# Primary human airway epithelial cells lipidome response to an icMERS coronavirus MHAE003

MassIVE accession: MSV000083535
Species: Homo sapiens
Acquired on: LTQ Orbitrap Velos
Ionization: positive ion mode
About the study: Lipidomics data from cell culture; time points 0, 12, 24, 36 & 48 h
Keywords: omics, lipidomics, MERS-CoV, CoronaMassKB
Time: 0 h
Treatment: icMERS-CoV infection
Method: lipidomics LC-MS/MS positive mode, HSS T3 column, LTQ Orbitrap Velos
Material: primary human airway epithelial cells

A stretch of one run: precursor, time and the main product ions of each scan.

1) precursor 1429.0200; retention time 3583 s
m/z (Th) | rel. int.
335.162 | 38
398.725 | 36
456.488 | 35
469.223 | 48
504.471 | 63
536.130 | 38
619.108 | 36
659.883 | 43
686.997 | 38
770.012 | 46
790.928 | 64
859.211 | 36
872.229 | 95
951.091 | 45
967.556 | 44
995.561 | 38
996.797 | 51
1002.018 | 39
1093.695 | 41
1168.915 | 36
1197.194 | 35
1268.131 | 43
1274.086 | 45
1287.994 | 39
1320.466 | 42
1322.254 | 37
1330.933 | 43
1336.256 | 50
1374.597 | 41
1376.095 | 100
1386.825 | 36
1401.344 | 38
1412.728 | 99
1414.666 | 41
1415.651 | 75
1417.407 | 68

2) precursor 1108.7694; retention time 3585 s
m/z (Th) | rel. int.
269.964 | 23
289.105 | 39
393.224 | 38
411.887 | 33
413.141 | 23
506.152 | 26
518.264 | 43
525.260 | 27
543.701 | 26
554.339 | 44
557.088 | 50
560.871 | 29
567.048 | 52
590.143 | 23
604.714 | 60
612.531 | 31
644.904 | 24
696.061 | 44
733.403 | 22
785.018 | 32
788.072 | 24
832.538 | 55
850.029 | 36
865.362 | 23
888.059 | 22
906.907 | 24
944.474 | 25
974.952 | 43
980.758 | 24
1015.183 | 36
1026.457 | 65
1028.723 | 28
1050.864 | 29
1061.277 | 82
1091.477 | 100
1104.377 | 35

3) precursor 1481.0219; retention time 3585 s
m/z (Th) | rel. int.
347.360 | 21
397.037 | 33
515.741 | 37
587.780 | 39
588.682 | 24
590.929 | 38
593.817 | 24
721.633 | 29
752.959 | 32
754.954 | 22
871.437 | 22
945.210 | 23
971.956 | 25
1071.061 | 61
1093.704 | 21
1098.704 | 31
1114.802 | 33
1115.755 | 26
1124.668 | 44
1139.247 | 46
1167.133 | 37
1203.689 | 22
1232.520 | 39
1262.709 | 40
1265.138 | 41
1307.765 | 47
1338.916 | 54
1354.815 | 44
1375.870 | 27
1420.993 | 100
1426.552 | 21
1435.172 | 37
1436.110 | 33
1458.729 | 25
1470.388 | 50
1478.644 | 26

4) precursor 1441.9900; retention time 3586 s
m/z (Th) | rel. int.
318.954 | 26
414.803 | 21
464.704 | 28
519.901 | 21
590.090 | 22
633.604 | 40
687.936 | 31
755.128 | 26
770.677 | 26
838.592 | 36
854.159 | 32
899.345 | 21
904.931 | 37
918.686 | 23
931.990 | 39
952.715 | 26
1002.293 | 26
1031.295 | 25
1059.891 | 25
1113.767 | 29
1122.486 | 22
1183.499 | 49
1209.888 | 56
1226.240 | 42
1265.542 | 33
1273.077 | 25
1274.622 | 33
1331.164 | 74
1337.561 | 31
1338.665 | 23
1365.575 | 34
1372.775 | 23
1395.355 | 100
1407.164 | 72
1429.215 | 29
1434.573 | 75

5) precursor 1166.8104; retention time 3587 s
m/z (Th) | rel. int.
348.201 | 17
439.024 | 40
536.514 | 20
562.614 | 21
575.220 | 15
588.229 | 13
605.252 | 30
607.090 | 27
621.592 | 13
663.037 | 32
680.942 | 100
682.938 | 40
686.140 | 22
723.138 | 36
738.482 | 22
788.251 | 18
806.809 | 20
825.218 | 19
842.899 | 75
848.277 | 14
856.350 | 13
900.292 | 18
916.594 | 13
918.241 | 14
926.239 | 15
1005.136 | 37
1072.527 | 18
1081.516 | 20
1083.407 | 21
1091.144 | 15
1121.310 | 21
1128.272 | 31
1135.021 | 14
1139.183 | 14
1148.500 | 21
1149.428 | 88

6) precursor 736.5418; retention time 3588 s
m/z (Th) | rel. int.
184.073 | 45
185.076 | 11
266.284 | 100
292.300 | 35
551.327 | 7
607.396 | 3

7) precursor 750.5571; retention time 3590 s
m/z (Th) | rel. int.
155.036 | 4
185.213 | 4
320.923 | 3
375.693 | 4
417.792 | 3
423.191 | 3
428.962 | 3
457.376 | 4
459.502 | 5
539.781 | 4
565.743 | 6
571.139 | 4
607.785 | 58
608.765 | 27
609.786 | 100
663.281 | 14
663.917 | 41
677.034 | 7
688.646 | 3
694.523 | 3
707.879 | 35
708.522 | 4
731.941 | 4
742.030 | 6

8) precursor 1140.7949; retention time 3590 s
m/z (Th) | rel. int.
255.958 | 20
329.366 | 15
366.189 | 13
369.817 | 25
387.103 | 15
416.200 | 22
452.256 | 13
459.930 | 21
495.668 | 14
521.538 | 17
541.797 | 13
574.109 | 32
629.796 | 21
635.600 | 12
638.746 | 14
650.355 | 19
655.001 | 76
708.181 | 13
741.844 | 15
817.026 | 62
835.712 | 13
842.116 | 23
852.852 | 14
855.193 | 17
869.527 | 13
884.675 | 13
885.907 | 15
926.130 | 14
929.071 | 16
934.683 | 23
945.211 | 23
979.129 | 100
1022.484 | 17
1024.399 | 29
1048.659 | 12
1120.890 | 16

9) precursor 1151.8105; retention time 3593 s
m/z (Th) | rel. int.
279.703 | 23
390.757 | 36
414.825 | 32
447.918 | 31
508.759 | 27
526.563 | 28
546.434 | 27
548.428 | 39
561.339 | 32
663.928 | 24
682.854 | 28
695.160 | 50
716.224 | 24
767.026 | 25
786.247 | 25
824.475 | 30
843.502 | 27
872.973 | 28
874.522 | 27
892.771 | 28
942.043 | 24
982.979 | 24
996.538 | 56
1045.393 | 31
1050.146 | 34
1060.263 | 47
1066.376 | 28
1081.841 | 26
1096.360 | 34
1103.090 | 44
1108.907 | 47
1120.862 | 100
1122.551 | 49
1135.133 | 50
1143.229 | 32
1149.014 | 84

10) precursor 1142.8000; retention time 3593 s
m/z (Th) | rel. int.
424.946 | 23
427.955 | 16
500.461 | 17
540.859 | 29
601.048 | 39
610.546 | 34
638.131 | 16
640.032 | 18
644.977 | 17
646.741 | 19
654.980 | 100
656.936 | 39
658.480 | 24
660.405 | 17
673.658 | 16
690.271 | 24
702.928 | 32
715.081 | 26
725.167 | 21
749.321 | 16
802.800 | 16
818.932 | 56
823.758 | 16
862.010 | 17
880.284 | 16
955.725 | 18
972.780 | 23
980.058 | 42
998.499 | 29
1016.521 | 25
1025.969 | 21
1065.799 | 18
1096.193 | 18
1104.348 | 16
1125.476 | 98
1133.914 | 27

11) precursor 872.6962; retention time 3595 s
m/z (Th) | rel. int.
210.263 | 36
686.905 | 3
687.883 | 100
688.543 | 3
814.926 | 21

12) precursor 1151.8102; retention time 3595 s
m/z (Th) | rel. int.
226.983 | 24
298.761 | 30
360.419 | 56
376.920 | 33
392.286 | 38
449.071 | 24
491.664 | 28
522.126 | 43
578.700 | 48
590.951 | 26
599.593 | 38
664.040 | 36
665.295 | 30
666.449 | 49
696.274 | 36
706.924 | 28
757.698 | 62
828.115 | 47
872.260 | 33
874.505 | 31
893.704 | 29
933.187 | 30
934.947 | 28
965.883 | 24
988.969 | 27
990.301 | 40
997.062 | 23
1032.659 | 47
1036.056 | 31
1069.431 | 44
1072.695 | 26
1116.435 | 27
1125.172 | 23
1130.523 | 27
1134.393 | 100
1140.678 | 43

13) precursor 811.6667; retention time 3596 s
m/z (Th) | rel. int.
184.195 | 100
628.736 | 7
670.837 | 10
751.775 | 7
752.766 | 41
793.914 | 22

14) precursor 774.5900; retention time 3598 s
m/z (Th) | rel. int.
184.103 | 33
185.141 | 4
631.763 | 9
632.806 | 19
633.780 | 100

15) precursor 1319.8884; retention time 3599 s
m/z (Th) | rel. int.
383.660 | 16
421.181 | 16
436.313 | 18
506.013 | 18
566.059 | 20
731.172 | 30
734.749 | 16
746.354 | 17
758.459 | 18
785.435 | 17
797.457 | 28
815.030 | 21
824.520 | 19
857.949 | 16
975.616 | 22
1012.717 | 19
1027.051 | 53
1028.585 | 24
1029.325 | 100
1042.536 | 17
1070.392 | 21
1072.699 | 25
1102.772 | 31
1108.596 | 18
1113.934 | 21
1117.017 | 16
1144.357 | 61
1198.822 | 18
1220.417 | 57
1229.919 | 36
1233.172 | 16
1260.473 | 18
1270.759 | 17
1276.410 | 18
1286.979 | 21
1309.522 | 19

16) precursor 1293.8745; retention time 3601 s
m/z (Th) | rel. int.
282.854 | 29
406.815 | 41
416.483 | 32
523.523 | 33
550.456 | 34
601.169 | 29
604.953 | 34
608.062 | 58
627.333 | 38
642.507 | 28
659.982 | 44
682.333 | 30
730.711 | 30
766.721 | 35
782.162 | 37
843.649 | 28
895.714 | 68
911.294 | 32
976.182 | 67
1002.874 | 49
1044.721 | 30
1059.955 | 62
1095.919 | 100
1105.660 | 26
1125.361 | 44
1132.079 | 48
1151.162 | 34
1154.220 | 58
1156.248 | 58
1170.958 | 32
1186.013 | 33
1229.539 | 58
1237.124 | 38
1266.601 | 33
1276.495 | 48
1283.006 | 34

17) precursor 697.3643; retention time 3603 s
m/z (Th) | rel. int.
340.121 | 36
679.272 | 11
680.435 | 100
681.276 | 3

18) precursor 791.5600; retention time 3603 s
m/z (Th) | rel. int.
184.073 | 100
185.077 | 35
186.077 | 23
264.269 | 4

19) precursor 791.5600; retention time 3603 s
m/z (Th) | rel. int.
184.120 | 16
185.113 | 6
186.197 | 4
605.832 | 11
606.769 | 100
611.951 | 5

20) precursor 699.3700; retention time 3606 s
m/z (Th) | rel. int.
340.241 | 7
341.065 | 3
342.243 | 9
680.042 | 8
681.301 | 22
682.527 | 100

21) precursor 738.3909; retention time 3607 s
m/z (Th) | rel. int.
390.457 | 4
400.346 | 5
402.464 | 7
420.506 | 11
421.426 | 7
459.491 | 5
583.778 | 7
597.792 | 6
613.889 | 8
614.954 | 5
615.789 | 4
663.674 | 22
679.675 | 4
680.829 | 4
694.815 | 17
695.732 | 100
696.617 | 9
720.039 | 10
720.893 | 13
721.796 | 7

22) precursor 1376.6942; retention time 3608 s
m/z (Th) | rel. int.
293.812 | 47
399.299 | 49
418.006 | 39
431.340 | 41
524.567 | 50
529.663 | 36
578.685 | 97
590.707 | 53
635.939 | 83
695.145 | 39
742.319 | 56
770.012 | 38
911.713 | 89
922.398 | 51
946.734 | 83
965.611 | 41
1057.294 | 41
1117.474 | 69
1118.921 | 61
1172.891 | 81
1196.977 | 45
1216.663 | 100
1237.158 | 48
1241.978 | 46
1250.404 | 65
1265.192 | 44
1276.923 | 44
1286.476 | 58
1304.259 | 40
1305.008 | 36
1306.765 | 53
1307.994 | 56
1312.583 | 93
1321.010 | 42
1363.369 | 75
1370.769 | 52

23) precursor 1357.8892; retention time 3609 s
m/z (Th) | rel. int.
368.667 | 34
469.358 | 32
487.651 | 24
520.308 | 23
567.527 | 17
655.288 | 18
684.580 | 20
690.852 | 31
719.141 | 29
740.389 | 24
746.724 | 67
788.848 | 47
789.932 | 42
790.753 | 17
886.005 | 20
889.380 | 23
960.486 | 23
988.576 | 35
993.185 | 40
1005.858 | 18
1045.162 | 39
1067.162 | 100
1103.488 | 19
1113.966 | 54
1126.724 | 21
1136.964 | 43
1140.998 | 25
1142.424 | 19
1155.225 | 60
1249.811 | 38
1268.453 | 17
1273.984 | 23
1278.914 | 40
1300.206 | 29
1332.204 | 30
1341.537 | 39

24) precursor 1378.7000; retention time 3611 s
m/z (Th) | rel. int.
279.273 | 27
335.364 | 51
339.236 | 25
341.274 | 34
507.817 | 24
528.048 | 22
635.052 | 25
664.285 | 23
744.920 | 22
772.965 | 27
815.095 | 25
818.258 | 90
978.070 | 24
1012.987 | 100
1015.187 | 77
1025.674 | 33
1038.286 | 26
1080.520 | 23
1137.394 | 52
1154.990 | 27
1156.122 | 23
1177.254 | 80
1186.531 | 27
1196.206 | 35
1213.907 | 23
1232.147 | 32
1269.806 | 39
1280.883 | 22
1281.486 | 44
1288.204 | 29
1315.988 | 38
1320.397 | 22
1326.080 | 46
1360.128 | 26
1361.734 | 48
1368.193 | 22

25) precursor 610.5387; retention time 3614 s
m/z (Th) | rel. int.
91.892 | 7
149.045 | 32
157.173 | 7
198.252 | 7
221.084 | 29
222.084 | 12
239.095 | 19
246.101 | 7
250.754 | 7
281.049 | 10
282.050 | 15
285.009 | 31
286.009 | 26
299.061 | 18
300.062 | 19
355.069 | 85
356.070 | 100
412.400 | 6
415.040 | 9
416.037 | 11
418.996 | 10
419.992 | 12
434.939 | 7
435.855 | 8
451.084 | 8
470.221 | 7
499.337 | 16
542.976 | 9
555.398 | 18
592.661 | 11

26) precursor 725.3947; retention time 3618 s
m/z (Th) | rel. int.
337.394 | 7
363.451 | 34
364.420 | 100
365.435 | 4
390.433 | 34
392.454 | 7
608.927 | 15
669.924 | 4
682.754 | 5
683.750 | 3
707.839 | 5
708.828 | 24

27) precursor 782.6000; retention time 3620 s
m/z (Th) | rel. int.
390.434 | 67
391.439 | 100
392.449 | 70
393.453 | 18
599.805 | 3
641.823 | 13
723.748 | 21
763.852 | 13
764.832 | 30

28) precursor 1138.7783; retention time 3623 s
m/z (Th) | rel. int.
288.962 | 21
365.395 | 30
391.867 | 25
393.835 | 23
409.420 | 33
479.393 | 26
480.476 | 29
481.687 | 35
536.646 | 87
551.580 | 22
552.618 | 25
565.789 | 41
567.594 | 38
575.839 | 25
577.046 | 22
605.661 | 40
617.863 | 39
651.078 | 54
651.981 | 31
652.984 | 100
677.288 | 25
844.207 | 23
847.205 | 24
897.658 | 27
932.322 | 20
971.184 | 47
976.901 | 38
983.965 | 35
993.115 | 54
1008.842 | 28
1067.263 | 39
1086.586 | 38
1088.967 | 35
1089.813 | 27
1121.175 | 99
1130.547 | 28

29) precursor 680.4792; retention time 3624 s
m/z (Th) | rel. int.
312.025 | 6
537.688 | 5
644.815 | 9
662.074 | 5
662.878 | 100
663.851 | 12

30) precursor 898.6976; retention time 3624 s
m/z (Th) | rel. int.
288.314 | 3
307.729 | 4
324.326 | 6
352.435 | 3
505.607 | 4
533.726 | 4
586.054 | 6
590.797 | 4
599.729 | 3
603.966 | 17
605.729 | 3
615.863 | 6
618.366 | 3
633.003 | 3
640.863 | 4
641.949 | 6
642.994 | 7
643.862 | 13
658.690 | 3
704.784 | 4
713.887 | 65
744.000 | 3
756.782 | 4
780.994 | 9
792.789 | 6
796.947 | 3
800.992 | 4
814.186 | 3
822.078 | 3
839.041 | 11
840.886 | 100
863.063 | 6
867.059 | 8
880.518 | 13
881.130 | 14
881.922 | 15

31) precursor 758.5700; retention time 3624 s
m/z (Th) | rel. int.
184.136 | 100
364.375 | 6
365.366 | 11
366.360 | 12
367.378 | 10
393.444 | 11
394.430 | 9
596.766 | 16
615.883 | 4
616.751 | 9
617.787 | 66
739.812 | 4
740.788 | 11

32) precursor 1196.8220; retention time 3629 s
m/z (Th) | rel. int.
268.307 | 13
328.131 | 27
392.887 | 14
415.778 | 12
453.383 | 14
538.549 | 13
582.758 | 13
596.642 | 41
598.337 | 15
612.595 | 38
634.953 | 98
656.457 | 13
685.285 | 16
710.867 | 14
785.057 | 13
789.271 | 13
796.925 | 18
819.348 | 13
859.173 | 13
862.215 | 34
873.335 | 72
924.446 | 12
934.504 | 21
959.071 | 12
1035.079 | 100
1078.834 | 25
1085.996 | 20
1093.746 | 28
1119.013 | 15
1139.323 | 18
1147.205 | 20
1163.364 | 21
1178.495 | 18
1179.462 | 41
1184.272 | 30
1187.748 | 20

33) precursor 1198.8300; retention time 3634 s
m/z (Th) | rel. int.
321.254 | 13
504.650 | 8
524.681 | 8
529.426 | 8
563.070 | 12
570.509 | 13
585.494 | 9
586.867 | 16
596.704 | 23
604.390 | 8
657.871 | 11
677.043 | 8
712.883 | 18
737.849 | 16
792.830 | 7
820.895 | 12
829.357 | 14
837.277 | 9
856.343 | 9
875.017 | 14
899.418 | 11
922.649 | 12
928.826 | 8
932.958 | 8
986.954 | 14
989.193 | 7
1037.080 | 100
1081.075 | 15
1086.061 | 8
1105.294 | 8
1123.102 | 11
1138.270 | 13
1151.068 | 24
1169.844 | 15
1181.377 | 60
1182.498 | 8

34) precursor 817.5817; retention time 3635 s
m/z (Th) | rel. int.
125.000 | 3
156.138 | 3
164.007 | 3
179.982 | 4
184.073 | 100
185.076 | 23
186.078 | 25
187.081 | 3
373.241 | 11
441.209 | 4
633.571 | 3
677.546 | 6

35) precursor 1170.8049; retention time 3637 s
m/z (Th) | rel. int.
371.740 | 6
498.047 | 10
555.488 | 7
560.442 | 8
570.524 | 12
596.590 | 6
607.798 | 6
609.698 | 6
610.521 | 6
628.594 | 8
664.953 | 5
667.073 | 9
682.970 | 9
684.960 | 100
688.791 | 5
753.577 | 9
775.279 | 9
786.621 | 6
792.815 | 5
845.026 | 6
845.727 | 5
847.010 | 51
973.214 | 5
993.475 | 11
1008.607 | 16
1009.228 | 68
1040.883 | 7
1069.292 | 6
1081.284 | 7
1090.518 | 16
1098.365 | 5
1111.662 | 16
1113.384 | 10
1135.207 | 11
1152.672 | 10
1153.299 | 69

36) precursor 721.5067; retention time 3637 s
m/z (Th) | rel. int.
184.107 | 100
185.109 | 7
371.134 | 67
579.769 | 8
580.710 | 10
703.861 | 9

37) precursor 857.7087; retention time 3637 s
m/z (Th) | rel. int.
184.075 | 100
184.777 | 9
658.884 | 4
672.809 | 28
716.925 | 4
797.990 | 6
798.919 | 17
799.915 | 23
840.010 | 25

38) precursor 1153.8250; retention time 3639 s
m/z (Th) | rel. int.
243.148 | 17
404.870 | 14
498.652 | 39
538.440 | 14
550.408 | 28
551.273 | 21
554.686 | 50
569.467 | 25
570.788 | 23
611.674 | 18
630.968 | 23
650.076 | 52
650.945 | 14
667.938 | 100
668.898 | 88
702.455 | 48
830.251 | 36
883.287 | 25
913.127 | 20
914.981 | 21
918.967 | 20
943.892 | 21
950.848 | 15
966.896 | 24
971.270 | 35
978.565 | 14
992.078 | 20
993.090 | 100
1004.906 | 57
1010.744 | 26
1062.914 | 16
1074.889 | 15
1090.461 | 17
1097.349 | 36
1120.003 | 26
1137.005 | 45

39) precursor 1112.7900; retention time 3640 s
m/z (Th) | rel. int.
245.041 | 18
427.415 | 10
497.375 | 13
508.479 | 11
510.460 | 13
525.476 | 10
526.886 | 27
551.472 | 12
572.646 | 21
581.894 | 13
594.964 | 18
605.867 | 12
625.793 | 9
626.941 | 27
740.639 | 21
771.557 | 13
777.371 | 11
786.145 | 8
812.706 | 14
860.520 | 12
878.739 | 12
943.261 | 10
950.124 | 8
950.892 | 10
991.325 | 20
994.993 | 24
1012.837 | 13
1021.168 | 14
1025.154 | 12
1041.163 | 9
1081.164 | 15
1095.252 | 100
1095.985 | 11
1098.124 | 13
1102.927 | 12
1103.702 | 12

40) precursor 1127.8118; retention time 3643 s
m/z (Th) | rel. int.
280.786 | 20
394.098 | 22
427.883 | 26
430.514 | 25
485.052 | 40
498.835 | 49
501.522 | 20
523.559 | 100
544.081 | 24
555.917 | 20
567.530 | 18
568.723 | 33
569.654 | 69
586.843 | 24
605.891 | 45
619.912 | 48
677.455 | 42
724.519 | 21
759.177 | 19
761.582 | 20
762.449 | 20
776.514 | 19
803.089 | 23
830.957 | 34
853.847 | 19
898.377 | 22
902.285 | 41
905.982 | 31
980.493 | 30
1010.202 | 19
1026.379 | 23
1041.683 | 21
1052.042 | 26
1058.614 | 23
1074.425 | 22
1110.148 | 59
